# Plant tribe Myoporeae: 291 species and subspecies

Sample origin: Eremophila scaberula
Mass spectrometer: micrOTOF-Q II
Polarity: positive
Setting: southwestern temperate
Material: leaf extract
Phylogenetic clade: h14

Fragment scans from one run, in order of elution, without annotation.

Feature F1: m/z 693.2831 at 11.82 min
mz & Int. \\
303.184 & 11 \\
314.122 & 9 \\
316.284 & 10 \\
331.085 & 28 \\
407.202 & 11 \\
505.148 & 95 \\
505.332 & 13 \\
506.148 & 24 \\
580.185 & 9 \\
615.249 & 11 \\
633.266 & 163 \\
634.256 & 52 \\
634.371 & 12 \\
635.263 & 14 \\
636.466 & 11 \\
667.251 & 9 \\
671.428 & 10 \\
675.465 & 9 \\
693.287 & 1000 \\

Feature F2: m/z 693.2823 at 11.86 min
mz & Int. \\
175.186 & 7 \\
331.080 & 30 \\
505.150 & 67 \\
505.267 & 17 \\
506.150 & 24 \\
507.154 & 12 \\
577.206 & 12 \\
583.956 & 7 \\
594.576 & 7 \\
615.258 & 20 \\
616.258 & 7 \\
631.242 & 7 \\
633.266 & 125 \\
634.270 & 43 \\
635.264 & 13 \\
675.266 & 7 \\
693.290 & 1000 \\

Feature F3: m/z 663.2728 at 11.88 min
mz & Int. \\
301.066 & 45 \\
302.068 & 16 \\
317.168 & 21 \\
461.117 & 21 \\
467.176 & 21 \\
475.140 & 151 \\
476.154 & 37 \\
477.166 & 16 \\
547.189 & 25 \\
585.231 & 34 \\
585.320 & 18 \\
603.263 & 245 \\
604.265 & 82 \\
605.254 & 39 \\
645.506 & 17 \\
663.278 & 1000 \\

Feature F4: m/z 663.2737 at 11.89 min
mz & Int. \\
301.064 & 40 \\
302.074 & 9 \\
319.223 & 14 \\
389.184 & 9 \\
461.138 & 14 \\
475.133 & 98 \\
476.162 & 42 \\
547.189 & 11 \\
585.248 & 18 \\
586.226 & 10 \\
587.234 & 10 \\
603.258 & 190 \\
604.258 & 72 \\
605.283 & 10 \\
605.362 & 12 \\
605.432 & 14 \\
645.260 & 13 \\
663.279 & 1000 \\

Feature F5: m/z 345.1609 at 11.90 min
mz & Int. \\
77.037 & 109 \\
83.049 & 149 \\
93.069 & 860 \\
94.077 & 163 \\
95.047 & 163 \\
95.085 & 252 \\
109.101 & 96 \\
111.074 & 103 \\
121.063 & 348 \\
131.083 & 121 \\
139.072 & 170 \\
143.085 & 109 \\
159.082 & 297 \\
161.099 & 156 \\
171.079 & 117 \\
187.069 & 121 \\
189.089 & 263 \\
205.089 & 420 \\
206.091 & 108 \\
207.100 & 1000 \\
208.103 & 140 \\
217.088 & 286 \\
217.120 & 288 \\
227.104 & 176 \\
231.103 & 376 \\
232.106 & 151 \\
243.099 & 173 \\
243.130 & 174 \\
245.112 & 367 \\
253.153 & 156 \\
269.119 & 118 \\
271.133 & 225 \\
281.154 & 145 \\
299.170 & 225 \\
300.170 & 120 \\
327.147 & 145 \\

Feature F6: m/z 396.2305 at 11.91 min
mz & Int. \\
81.066 & 47 \\
109.100 & 204 \\
189.094 & 39 \\
193.082 & 286 \\
194.091 & 40 \\
203.071 & 47 \\
229.077 & 36 \\
231.098 & 53 \\
282.042 & 41 \\
301.178 & 72 \\
302.181 & 74 \\
319.189 & 1000 \\
320.194 & 250 \\
377.240 & 35 \\

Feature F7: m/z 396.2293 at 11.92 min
mz & Int. \\
67.056 & 31 \\
77.872 & 27 \\
109.100 & 120 \\
110.104 & 51 \\
183.079 & 28 \\
189.094 & 32 \\
193.085 & 310 \\
203.108 & 43 \\
205.083 & 43 \\
217.079 & 26 \\
218.084 & 29 \\
225.127 & 26 \\
231.121 & 39 \\
245.112 & 43 \\
299.186 & 31 \\
301.175 & 43 \\
319.190 & 1000 \\
320.193 & 279 \\
320.238 & 120 \\

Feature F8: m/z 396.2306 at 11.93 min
mz & Int. \\
67.054 & 21 \\
67.067 & 26 \\
85.067 & 16 \\
95.086 & 10 \\
97.107 & 12 \\
109.100 & 121 \\
110.105 & 14 \\
111.077 & 14 \\
133.098 & 11 \\
147.112 & 11 \\
159.081 & 11 \\
175.073 & 28 \\
179.077 & 16 \\
187.111 & 12 \\
191.064 & 16 \\
193.087 & 260 \\
194.091 & 30 \\
203.106 & 12 \\
205.085 & 23 \\
207.126 & 10 \\
217.086 & 41 \\
219.098 & 15 \\
227.105 & 17 \\
228.112 & 12 \\
231.097 & 30 \\
232.107 & 11 \\
245.121 & 20 \\
255.181 & 10 \\
259.106 & 11 \\
265.153 & 12 \\
283.165 & 26 \\
301.180 & 60 \\
302.182 & 24 \\
319.190 & 1000 \\
320.193 & 240 \\
321.198 & 44 \\

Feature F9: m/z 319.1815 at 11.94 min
mz & Int. \\
67.054 & 538 \\
69.071 & 86 \\
79.052 & 82 \\
81.069 & 158 \\
83.084 & 97 \\
107.088 & 82 \\
109.100 & 1000 \\
110.103 & 135 \\
121.064 & 89 \\
145.066 & 155 \\
147.082 & 81 \\
163.075 & 62 \\
165.055 & 61 \\
173.062 & 123 \\
175.073 & 263 \\
177.048 & 73 \\
177.089 & 81 \\
179.070 & 86 \\
189.048 & 92 \\
189.092 & 62 \\
191.070 & 235 \\
193.086 & 973 \\
194.090 & 124 \\
199.103 & 117 \\
201.090 & 74 \\
203.071 & 80 \\
203.109 & 171 \\
205.090 & 151 \\
217.081 & 179 \\
217.127 & 100 \\
218.094 & 76 \\
219.101 & 98 \\
220.110 & 64 \\
231.100 & 137 \\
245.125 & 65 \\
301.176 & 115 \\

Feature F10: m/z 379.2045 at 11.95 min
mz & Int. \\
67.055 & 102 \\
69.071 & 39 \\
81.069 & 67 \\
85.065 & 43 \\
97.075 & 28 \\
109.102 & 274 \\
110.099 & 29 \\
165.055 & 42 \\
175.077 & 63 \\
177.062 & 28 \\
179.069 & 47 \\
187.071 & 31 \\
189.096 & 43 \\
191.067 & 75 \\
191.102 & 49 \\
193.083 & 419 \\
194.091 & 76 \\
203.107 & 62 \\
205.084 & 80 \\
206.075 & 32 \\
215.103 & 28 \\
217.086 & 96 \\
217.118 & 76 \\
219.099 & 47 \\
227.113 & 48 \\
231.100 & 78 \\
233.149 & 45 \\
245.120 & 30 \\
283.162 & 35 \\
283.206 & 29 \\
301.184 & 68 \\
302.181 & 63 \\
319.190 & 1000 \\
320.192 & 157 \\
321.196 & 46 \\
374.976 & 31 \\

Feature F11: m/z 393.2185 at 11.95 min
mz & Int. \\
67.052 & 28 \\
81.069 & 12 \\
83.091 & 11 \\
85.062 & 14 \\
109.101 & 106 \\
125.090 & 12 \\
175.108 & 23 \\
187.070 & 13 \\
189.096 & 10 \\
191.071 & 32 \\
193.085 & 213 \\
203.074 & 28 \\
203.103 & 22 \\
205.088 & 64 \\
217.079 & 29 \\
217.102 & 31 \\
219.101 & 36 \\
221.115 & 12 \\
227.105 & 17 \\
229.126 & 20 \\
231.100 & 23 \\
233.112 & 17 \\
241.129 & 13 \\
245.115 & 25 \\
259.165 & 16 \\
269.251 & 11 \\
283.168 & 18 \\
297.187 & 22 \\
301.179 & 61 \\
315.198 & 10 \\
316.189 & 13 \\
319.190 & 1000 \\
376.235 & 11 \\

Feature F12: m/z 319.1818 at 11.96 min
mz & Int. \\
67.054 & 497 \\
69.069 & 125 \\
81.071 & 174 \\
85.064 & 76 \\
95.084 & 53 \\
105.069 & 58 \\
107.085 & 75 \\
109.100 & 733 \\
110.103 & 94 \\
119.045 & 62 \\
131.081 & 74 \\
145.063 & 141 \\
147.077 & 114 \\
157.063 & 54 \\
163.074 & 82 \\
173.060 & 115 \\
175.074 & 363 \\
176.077 & 72 \\
177.089 & 86 \\
179.072 & 79 \\
185.103 & 52 \\
189.091 & 56 \\
191.071 & 219 \\
193.086 & 1000 \\
194.086 & 144 \\
203.069 & 69 \\
203.109 & 99 \\
205.081 & 99 \\
217.086 & 142 \\
217.117 & 142 \\
218.093 & 63 \\
219.096 & 86 \\
227.104 & 63 \\
231.100 & 113 \\
245.119 & 60 \\
301.177 & 112 \\

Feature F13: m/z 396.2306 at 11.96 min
mz & Int. \\
67.054 & 35 \\
85.063 & 11 \\
109.101 & 125 \\
175.076 & 15 \\
179.068 & 12 \\
191.070 & 19 \\
193.086 & 229 \\
194.089 & 28 \\
203.106 & 14 \\
205.084 & 17 \\
215.106 & 11 \\
217.082 & 22 \\
219.104 & 12 \\
227.102 & 17 \\
231.101 & 25 \\
245.116 & 17 \\
301.179 & 66 \\
302.186 & 21 \\
319.190 & 1000 \\
320.195 & 203 \\
321.197 & 25 \\

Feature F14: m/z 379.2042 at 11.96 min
mz & Int. \\
67.053 & 88 \\
81.068 & 50 \\
83.083 & 31 \\
85.060 & 38 \\
95.088 & 29 \\
99.081 & 34 \\
109.101 & 303 \\
110.104 & 47 \\
121.064 & 20 \\
145.061 & 34 \\
171.075 & 19 \\
173.061 & 39 \\
175.076 & 73 \\
179.071 & 29 \\
191.069 & 46 \\
193.085 & 630 \\
194.085 & 55 \\
199.105 & 20 \\
199.146 & 19 \\
203.114 & 20 \\
205.083 & 38 \\
215.107 & 19 \\
217.088 & 79 \\
218.090 & 38 \\
219.104 & 36 \\
227.105 & 20 \\
231.103 & 58 \\
245.120 & 28 \\
265.147 & 20 \\
273.178 & 21 \\
283.166 & 33 \\
301.182 & 115 \\
302.184 & 22 \\
319.190 & 1000 \\
320.191 & 245 \\
321.248 & 20 \\

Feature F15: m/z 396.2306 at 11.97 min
mz & Int. \\
67.054 & 27 \\
69.069 & 10 \\
81.070 & 11 \\
109.101 & 120 \\
110.104 & 11 \\
179.070 & 12 \\
191.070 & 17 \\
193.086 & 245 \\
194.088 & 25 \\
205.087 & 16 \\
217.088 & 22 \\
219.102 & 15 \\
227.106 & 12 \\
231.104 & 18 \\
241.119 & 13 \\
245.118 & 16 \\
283.170 & 15 \\
301.179 & 69 \\
302.185 & 15 \\
319.190 & 1000 \\
320.193 & 208 \\
321.196 & 24 \\

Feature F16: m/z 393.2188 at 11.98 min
mz & Int. \\
67.053 & 29 \\
69.068 & 25 \\
95.085 & 31 \\
109.100 & 106 \\
161.096 & 36 \\
175.073 & 22 \\
179.067 & 20 \\
187.077 & 33 \\
187.107 & 21 \\
189.090 & 45 \\
191.068 & 47 \\
193.085 & 227 \\
203.071 & 33 \\
205.086 & 145 \\
206.088 & 23 \\
213.121 & 20 \\
215.103 & 30 \\
217.085 & 34 \\
219.104 & 24 \\
227.141 & 41 \\
229.124 & 21 \\
231.102 & 71 \\
241.120 & 48 \\
241.160 & 32 \\
245.119 & 20 \\
255.164 & 22 \\
269.191 & 23 \\
279.173 & 21 \\
283.162 & 25 \\
297.185 & 132 \\
298.187 & 30 \\
301.174 & 80 \\
315.197 & 66 \\
316.195 & 23 \\
319.190 & 1000 \\
357.206 & 22 \\

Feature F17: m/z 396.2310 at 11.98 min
mz & Int. \\
67.057 & 14 \\
81.071 & 13 \\
109.101 & 117 \\
179.071 & 12 \\
191.071 & 21 \\
193.086 & 222 \\
194.089 & 24 \\
203.103 & 13 \\
205.087 & 18 \\
217.086 & 28 \\
219.102 & 18 \\
227.105 & 18 \\
231.102 & 17 \\
245.114 & 13 \\
301.178 & 61 \\
302.179 & 17 \\
319.190 & 1000 \\
320.194 & 211 \\
321.197 & 22 \\

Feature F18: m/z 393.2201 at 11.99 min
mz & Int. \\
95.086 & 70 \\
109.100 & 109 \\
159.079 & 42 \\
161.098 & 62 \\
173.057 & 34 \\
185.094 & 56 \\
187.078 & 48 \\
187.108 & 44 \\
189.090 & 93 \\
191.070 & 95 \\
193.086 & 229 \\
203.070 & 74 \\
205.086 & 380 \\
206.092 & 54 \\
213.131 & 34 \\
215.105 & 52 \\
215.138 & 45 \\
217.081 & 72 \\
219.097 & 51 \\
227.139 & 113 \\
229.124 & 51 \\
231.102 & 123 \\
241.122 & 108 \\
241.157 & 109 \\
245.119 & 59 \\
255.137 & 58 \\
255.168 & 60 \\
259.130 & 40 \\
269.185 & 46 \\
297.185 & 305 \\
298.187 & 65 \\
301.178 & 107 \\
315.197 & 135 \\
319.190 & 1000 \\
357.206 & 39 \\
375.220 & 47 \\

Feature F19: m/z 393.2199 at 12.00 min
mz & Int. \\
95.084 & 111 \\
109.101 & 130 \\
159.080 & 73 \\
161.095 & 159 \\
187.077 & 105 \\
187.108 & 74 \\
189.089 & 189 \\
191.071 & 169 \\
193.085 & 274 \\
199.107 & 91 \\
203.070 & 100 \\
205.086 & 587 \\
206.089 & 77 \\
213.124 & 88 \\
215.105 & 72 \\
217.085 & 66 \\
219.104 & 63 \\
227.107 & 100 \\
227.142 & 248 \\
229.122 & 94 \\
231.104 & 239 \\
241.123 & 193 \\
241.158 & 187 \\
243.136 & 89 \\
245.117 & 74 \\
255.137 & 64 \\
255.169 & 55 \\
269.189 & 96 \\
297.185 & 480 \\
298.187 & 140 \\
301.179 & 65 \\
315.195 & 261 \\
316.192 & 53 \\
319.190 & 1000 \\
357.206 & 80 \\
375.209 & 67 \\

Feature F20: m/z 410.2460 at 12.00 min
mz & Int. \\
95.086 & 151 \\
159.079 & 54 \\
161.098 & 60 \\
187.110 & 59 \\
189.060 & 50 \\
189.090 & 144 \\
191.071 & 155 \\
201.133 & 50 \\
203.070 & 96 \\
205.086 & 886 \\
206.088 & 137 \\
213.127 & 49 \\
215.108 & 94 \\
215.140 & 62 \\
217.082 & 64 \\
219.101 & 65 \\
227.141 & 225 \\
228.149 & 49 \\
229.120 & 110 \\
231.100 & 209 \\
241.124 & 168 \\
241.156 & 211 \\
243.140 & 65 \\
245.120 & 72 \\
255.158 & 63 \\
259.130 & 70 \\
269.189 & 112 \\
271.208 & 58 \\
279.175 & 60 \\
297.184 & 1000 \\
298.186 & 219 \\
315.197 & 360 \\
316.197 & 100 \\
357.208 & 252 \\
358.209 & 84 \\
375.213 & 160 \\

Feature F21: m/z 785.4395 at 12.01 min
mz & Int. \\
191.070 & 16 \\
205.085 & 98 \\
206.088 & 21 \\
219.100 & 13 \\
241.157 & 11 \\
271.202 & 19 \\
297.183 & 109 \\
298.189 & 17 \\
315.195 & 249 \\
316.197 & 59 \\
317.196 & 14 \\
333.203 & 41 \\
334.207 & 11 \\
357.206 & 775 \\
358.209 & 199 \\
359.211 & 24 \\
375.216 & 1000 \\
375.415 & 12 \\
376.218 & 259 \\
377.222 & 36 \\
393.227 & 960 \\
394.232 & 216 \\
395.229 & 31 \\

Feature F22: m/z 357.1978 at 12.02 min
mz & Int. \\
69.069 & 138 \\
81.070 & 156 \\
95.086 & 247 \\
109.102 & 175 \\
145.062 & 242 \\
157.065 & 485 \\
159.080 & 327 \\
161.097 & 1000 \\
162.096 & 130 \\
171.081 & 736 \\
173.094 & 366 \\
175.111 & 122 \\
185.096 & 786 \\
186.098 & 143 \\
187.072 & 412 \\
187.107 & 303 \\
189.090 & 607 \\
190.095 & 120 \\
197.097 & 127 \\
199.109 & 651 \\
201.126 & 149 \\
205.087 & 545 \\
213.090 & 147 \\
213.128 & 441 \\
215.103 & 239 \\
225.134 & 150 \\
227.143 & 676 \\
229.123 & 530 \\
230.125 & 157 \\
241.123 & 504 \\
242.125 & 153 \\
243.132 & 340 \\
255.139 & 313 \\
269.191 & 259 \\
279.175 & 137 \\
297.184 & 878 \\

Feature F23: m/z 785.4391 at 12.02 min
mz & Int. \\
191.069 & 17 \\
205.086 & 78 \\
219.101 & 11 \\
233.118 & 14 \\
241.161 & 11 \\
271.206 & 19 \\
297.185 & 104 \\
298.189 & 16 \\
315.195 & 208 \\
316.197 & 48 \\
333.204 & 34 \\
357.206 & 742 \\
358.208 & 170 \\
359.209 & 23 \\
375.216 & 1000 \\
376.219 & 208 \\
377.226 & 32 \\
393.226 & 899 \\
394.228 & 222 \\
395.230 & 23 \\

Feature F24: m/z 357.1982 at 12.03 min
mz & Int. \\
67.055 & 172 \\
69.069 & 252 \\
81.070 & 215 \\
83.050 & 149 \\
95.085 & 415 \\
133.063 & 150 \\
157.063 & 523 \\
159.081 & 298 \\
161.096 & 856 \\
171.082 & 652 \\
173.094 & 313 \\
175.115 & 184 \\
185.096 & 1000 \\
187.076 & 276 \\
187.110 & 269 \\
189.091 & 732 \\
190.094 & 155 \\
198.104 & 146 \\
199.076 & 153 \\
199.111 & 395 \\
200.117 & 197 \\
201.094 & 188 \\
205.084 & 454 \\
213.126 & 793 \\
215.110 & 322 \\
223.108 & 150 \\
227.141 & 804 \\
228.145 & 211 \\
229.119 & 368 \\
241.123 & 639 \\
242.126 & 150 \\
243.134 & 241 \\
255.139 & 337 \\
279.176 & 159 \\
297.184 & 942 \\
298.185 & 198 \\

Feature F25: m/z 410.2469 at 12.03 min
mz & Int. \\
95.085 & 92 \\
161.095 & 92 \\
187.076 & 63 \\
189.090 & 213 \\
191.069 & 162 \\
199.106 & 56 \\
201.093 & 46 \\
201.123 & 80 \\
203.070 & 118 \\
205.085 & 827 \\
206.091 & 99 \\
215.104 & 85 \\
217.084 & 59 \\
219.105 & 64 \\
227.143 & 198 \\
229.122 & 107 \\
231.100 & 201 \\
241.125 & 177 \\
241.155 & 207 \\
242.161 & 47 \\
243.140 & 70 \\
245.116 & 96 \\
255.143 & 88 \\
259.131 & 71 \\
269.186 & 113 \\
271.204 & 73 \\
279.174 & 65 \\
297.185 & 1000 \\
298.189 & 238 \\
315.196 & 406 \\
316.201 & 90 \\
333.204 & 51 \\
357.205 & 315 \\
358.208 & 85 \\
375.213 & 204 \\
376.223 & 56 \\

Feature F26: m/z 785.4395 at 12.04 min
mz & Int. \\
191.071 & 13 \\
205.086 & 99 \\
206.091 & 15 \\
241.154 & 10 \\
271.203 & 19 \\
297.184 & 103 \\
298.185 & 21 \\
315.195 & 233 \\
316.198 & 49 \\
333.206 & 36 \\
357.206 & 817 \\
358.209 & 176 \\
359.211 & 20 \\
375.216 & 1000 \\
376.222 & 227 \\
377.221 & 37 \\
393.227 & 961 \\
393.389 & 11 \\
394.230 & 213 \\
395.236 & 31 \\

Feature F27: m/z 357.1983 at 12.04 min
mz & Int. \\
67.055 & 211 \\
69.070 & 200 \\
81.070 & 247 \\
83.049 & 229 \\
95.086 & 526 \\
145.065 & 217 \\
157.064 & 629 \\
159.081 & 650 \\
161.097 & 1000 \\
171.081 & 804 \\
173.096 & 407 \\
175.114 & 202 \\
185.096 & 917 \\
186.095 & 221 \\
187.073 & 341 \\
187.112 & 266 \\
189.090 & 773 \\
199.114 & 696 \\
201.092 & 182 \\
201.126 & 219 \\
205.085 & 486 \\
213.088 & 232 \\
213.129 & 671 \\
215.110 & 338 \\
227.141 & 898 \\
228.146 & 194 \\
229.123 & 488 \\
237.131 & 174 \\
241.123 & 951 \\
243.134 & 327 \\
255.133 & 201 \\
255.168 & 200 \\
269.187 & 359 \\
279.172 & 163 \\
297.186 & 980 \\
298.187 & 170 \\

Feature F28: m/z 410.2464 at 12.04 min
mz & Int. \\
95.086 & 103 \\
159.080 & 57 \\
161.096 & 120 \\
187.075 & 60 \\
189.091 & 183 \\
191.070 & 208 \\
201.127 & 53 \\
203.069 & 89 \\
205.086 & 827 \\
206.089 & 129 \\
213.126 & 52 \\
215.109 & 83 \\
217.086 & 56 \\
219.100 & 79 \\
227.108 & 63 \\
227.142 & 231 \\
229.120 & 96 \\
231.099 & 210 \\
233.120 & 54 \\
241.127 & 162 \\
241.155 & 188 \\
243.135 & 73 \\
245.119 & 107 \\
255.139 & 115 \\
255.166 & 76 \\
259.130 & 93 \\
269.189 & 71 \\
271.204 & 65 \\
279.179 & 58 \\
297.184 & 1000 \\
298.189 & 245 \\
315.194 & 359 \\
316.199 & 78 \\
357.204 & 319 \\
358.209 & 69 \\
375.214 & 245 \\

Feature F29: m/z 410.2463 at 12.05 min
mz & Int. \\
95.085 & 98 \\
159.080 & 43 \\
161.097 & 110 \\
187.075 & 45 \\
187.110 & 42 \\
189.092 & 124 \\
191.071 & 182 \\
203.069 & 103 \\
205.085 & 735 \\
206.090 & 94 \\
213.127 & 57 \\
215.108 & 82 \\
215.136 & 63 \\
217.091 & 57 \\
219.101 & 68 \\
227.143 & 222 \\
229.120 & 96 \\
231.101 & 216 \\
241.122 & 156 \\
241.156 & 173 \\
243.135 & 48 \\
245.115 & 119 \\
255.140 & 95 \\
256.136 & 40 \\
259.130 & 57 \\
269.191 & 115 \\
271.206 & 60 \\
279.175 & 64 \\
297.185 & 1000 \\
298.186 & 214 \\
315.196 & 335 \\
316.197 & 73 \\
357.205 & 231 \\
358.207 & 70 \\
375.216 & 223 \\
376.220 & 65 \\

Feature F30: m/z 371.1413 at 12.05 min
mz & Int. \\
67.054 & 198 \\
81.068 & 58 \\
83.012 & 41 \\
95.049 & 1000 \\
96.052 & 78 \\
203.069 & 44 \\
227.078 & 69 \\
229.049 & 50 \\
229.083 & 49 \\
231.064 & 326 \\
232.071 & 64 \\
241.130 & 35 \\
243.068 & 81 \\
244.071 & 98 \\
245.080 & 250 \\
246.088 & 31 \\
255.066 & 94 \\
257.081 & 77 \\
258.094 & 65 \\
265.123 & 97 \\
267.135 & 42 \\
279.103 & 139 \\
281.129 & 33 \\
283.135 & 74 \\
284.092 & 35 \\
284.137 & 34 \\
293.116 & 193 \\
297.113 & 55 \\
298.100 & 30 \\
311.132 & 182 \\
312.129 & 69 \\
321.108 & 87 \\
337.090 & 31 \\
339.121 & 517 \\
340.124 & 86 \\
341.120 & 36 \\

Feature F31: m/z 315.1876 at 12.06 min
mz & Int. \\
69.072 & 56 \\
95.086 & 37 \\
109.099 & 53 \\
119.082 & 42 \\
133.065 & 71 \\
141.071 & 42 \\
143.087 & 47 \\
145.064 & 60 \\
147.082 & 111 \\
159.078 & 261 \\
161.096 & 233 \\
168.003 & 59 \\
171.078 & 47 \\
173.093 & 70 \\
175.071 & 38 \\
185.060 & 66 \\
187.079 & 94 \\
187.109 & 138 \\
188.118 & 47 \\
189.055 & 63 \\
189.091 & 173 \\
191.071 & 114 \\
192.069 & 54 \\
201.129 & 97 \\
203.070 & 118 \\
205.084 & 240 \\
206.106 & 39 \\
213.096 & 66 \\
214.104 & 63 \\
217.083 & 50 \\
231.099 & 230 \\
232.112 & 42 \\
297.186 & 68 \\
300.064 & 1000 \\
301.066 & 145 \\
315.191 & 93 \\

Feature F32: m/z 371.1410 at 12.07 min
mz & Int. \\
67.054 & 148 \\
81.070 & 32 \\
95.049 & 1000 \\
96.052 & 71 \\
203.068 & 49 \\
217.088 & 45 \\
227.071 & 58 \\
227.101 & 46 \\
229.051 & 54 \\
229.085 & 56 \\
230.091 & 35 \\
231.065 & 354 \\
232.072 & 50 \\
243.064 & 103 \\
244.073 & 142 \\
245.081 & 230 \\
246.080 & 53 \\
255.062 & 79 \\
255.096 & 79 \\
257.080 & 79 \\
258.085 & 41 \\
265.121 & 95 \\
279.102 & 139 \\
280.104 & 34 \\
283.133 & 118 \\
284.132 & 36 \\
293.115 & 146 \\
294.122 & 49 \\
297.114 & 47 \\
297.151 & 38 \\
311.128 & 198 \\
312.127 & 36 \\
321.111 & 71 \\
339.121 & 317 \\
340.123 & 96 \\
371.146 & 252 \\

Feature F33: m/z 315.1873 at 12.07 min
mz & Int. \\
69.069 & 133 \\
83.084 & 55 \\
133.065 & 76 \\
143.084 & 60 \\
145.060 & 117 \\
147.079 & 82 \\
151.035 & 42 \\
155.081 & 49 \\
159.082 & 224 \\
161.096 & 273 \\
168.002 & 70 \\
171.078 & 48 \\
173.089 & 60 \\
177.065 & 51 \\
187.077 & 142 \\
187.108 & 158 \\
187.152 & 54 \\
189.055 & 96 \\
189.090 & 182 \\
191.068 & 155 \\
199.115 & 46 \\
201.124 & 61 \\
203.073 & 100 \\
205.087 & 182 \\
213.095 & 82 \\
213.126 & 49 \\
217.084 & 69 \\
223.109 & 59 \\
227.115 & 43 \\
228.156 & 46 \\
229.139 & 44 \\
231.100 & 190 \\
245.119 & 90 \\
297.192 & 67 \\
300.064 & 1000 \\
301.064 & 278 \\

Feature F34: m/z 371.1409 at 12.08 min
mz & Int. \\
67.054 & 173 \\
81.070 & 47 \\
83.014 & 48 \\
95.049 & 1000 \\
96.053 & 36 \\
109.065 & 38 \\
203.071 & 54 \\
217.083 & 45 \\
227.070 & 60 \\
227.103 & 63 \\
229.048 & 60 \\
229.083 & 73 \\
231.064 & 377 \\
232.070 & 48 \\
237.128 & 35 \\
241.083 & 51 \\
243.065 & 115 \\
244.071 & 145 \\
245.081 & 229 \\
246.079 & 36 \\
251.102 & 43 \\
255.067 & 88 \\
257.079 & 55 \\
265.121 & 94 \\
277.120 & 32 \\
279.102 & 128 \\
280.104 & 47 \\
283.108 & 46 \\
283.123 & 57 \\
293.117 & 212 \\
297.109 & 47 \\
311.128 & 228 \\
312.128 & 67 \\
321.110 & 78 \\
339.122 & 378 \\
340.125 & 103 \\

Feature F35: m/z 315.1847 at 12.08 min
mz & Int. \\
107.046 & 49 \\
133.067 & 68 \\
142.078 & 45 \\
145.066 & 49 \\
146.064 & 42 \\
147.039 & 45 \\
147.079 & 82 \\
159.078 & 140 \\
161.093 & 130 \\
168.005 & 59 \\
169.068 & 48 \\
171.079 & 54 \\
173.094 & 105 \\
175.108 & 58 \\
185.090 & 56 \\
187.073 & 104 \\
187.112 & 140 \\
189.055 & 67 \\
189.088 & 126 \\
190.105 & 50 \\
191.069 & 96 \\
199.091 & 49 \\
199.112 & 55 \\
203.072 & 98 \\
205.086 & 166 \\
206.087 & 48 \\
213.088 & 60 \\
227.097 & 63 \\
231.100 & 173 \\
241.120 & 57 \\
245.111 & 43 \\
297.199 & 47 \\
300.060 & 1000 \\
301.067 & 184 \\
301.124 & 46 \\
302.130 & 44 \\

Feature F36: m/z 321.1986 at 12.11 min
mz & Int. \\
67.053 & 115 \\
69.070 & 68 \\
81.067 & 55 \\
83.086 & 31 \\
95.083 & 50 \\
97.100 & 36 \\
107.087 & 75 \\
109.101 & 213 \\
129.072 & 34 \\
133.088 & 33 \\
139.041 & 66 \\
145.061 & 99 \\
147.079 & 139 \\
158.065 & 41 \\
163.071 & 75 \\
165.054 & 57 \\
175.075 & 186 \\
176.076 & 75 \\
177.055 & 88 \\
179.067 & 77 \\
191.080 & 55 \\
193.085 & 1000 \\
194.087 & 214 \\
199.065 & 45 \\
199.103 & 33 \\
203.070 & 39 \\
203.107 & 45 \\
205.092 & 51 \\
217.082 & 68 \\
218.102 & 38 \\
219.106 & 87 \\
227.106 & 32 \\
231.115 & 36 \\
285.177 & 39 \\
303.195 & 103 \\
319.190 & 63 \\

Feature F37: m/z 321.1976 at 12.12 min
mz & Int. \\
67.053 & 212 \\
69.069 & 53 \\
81.070 & 81 \\
83.085 & 60 \\
109.101 & 319 \\
139.042 & 119 \\
145.059 & 58 \\
147.080 & 109 \\
161.108 & 49 \\
165.086 & 44 \\
173.064 & 52 \\
173.104 & 69 \\
175.074 & 279 \\
176.076 & 75 \\
177.055 & 88 \\
177.093 & 112 \\
178.065 & 50 \\
179.069 & 45 \\
191.074 & 84 \\
192.071 & 49 \\
193.086 & 1000 \\
194.089 & 212 \\
201.088 & 79 \\
203.108 & 47 \\
205.089 & 111 \\
215.104 & 62 \\
217.083 & 69 \\
218.098 & 59 \\
219.107 & 46 \\
231.101 & 72 \\
285.184 & 57 \\
302.177 & 51 \\
303.195 & 170 \\
304.195 & 58 \\
304.232 & 48 \\
319.186 & 121 \\

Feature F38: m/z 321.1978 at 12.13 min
mz & Int. \\
67.054 & 180 \\
69.069 & 71 \\
79.054 & 41 \\
81.070 & 72 \\
95.084 & 32 \\
109.101 & 241 \\
117.069 & 35 \\
139.039 & 55 \\
145.062 & 51 \\
147.081 & 103 \\
153.056 & 47 \\
159.044 & 32 \\
163.042 & 34 \\
163.075 & 38 \\
165.056 & 34 \\
173.057 & 87 \\
173.081 & 49 \\
174.064 & 51 \\
175.073 & 243 \\
177.055 & 90 \\
178.061 & 35 \\
179.070 & 102 \\
180.070 & 32 \\
187.075 & 43 \\
189.088 & 60 \\
191.069 & 73 \\
192.079 & 102 \\
193.086 & 1000 \\
194.090 & 187 \\
205.084 & 64 \\
217.089 & 58 \\
218.094 & 35 \\
219.100 & 39 \\
227.101 & 39 \\
303.196 & 171 \\
319.188 & 57 \\

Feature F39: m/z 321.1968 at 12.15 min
mz & Int. \\
67.054 & 158 \\
69.070 & 61 \\
81.070 & 46 \\
83.083 & 28 \\
95.083 & 36 \\
109.101 & 217 \\
110.102 & 58 \\
123.043 & 32 \\
139.039 & 102 \\
145.066 & 66 \\
147.081 & 139 \\
153.054 & 70 \\
159.081 & 41 \\
161.060 & 53 \\
163.036 & 35 \\
163.071 & 28 \\
173.059 & 80 \\
175.076 & 250 \\
176.079 & 30 \\
177.057 & 97 \\
177.086 & 67 \\
179.068 & 130 \\
191.066 & 100 \\
192.077 & 53 \\
193.086 & 1000 \\
194.089 & 160 \\
201.091 & 49 \\
203.103 & 36 \\
205.088 & 64 \\
217.085 & 54 \\
218.095 & 47 \\
219.103 & 48 \\
231.103 & 37 \\
303.194 & 254 \\
304.197 & 66 \\
319.193 & 40 \\

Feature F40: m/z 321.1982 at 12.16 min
mz & Int. \\
67.054 & 134 \\
69.068 & 76 \\
81.068 & 46 \\
109.101 & 177 \\
110.103 & 47 \\
139.039 & 82 \\
145.064 & 35 \\
147.080 & 104 \\
153.055 & 36 \\
157.065 & 30 \\
159.084 & 39 \\
161.058 & 35 \\
163.077 & 34 \\
165.054 & 34 \\
173.059 & 70 \\
175.075 & 242 \\
176.079 & 45 \\
177.054 & 63 \\
177.089 & 38 \\
178.059 & 26 \\
179.071 & 81 \\
187.073 & 42 \\
191.072 & 42 \\
192.077 & 45 \\
193.085 & 1000 \\
194.089 & 148 \\
205.085 & 37 \\
217.086 & 51 \\
218.092 & 43 \\
219.101 & 50 \\
220.103 & 26 \\
231.100 & 29 \\
301.184 & 29 \\
303.194 & 208 \\
304.200 & 36 \\
319.190 & 36 \\
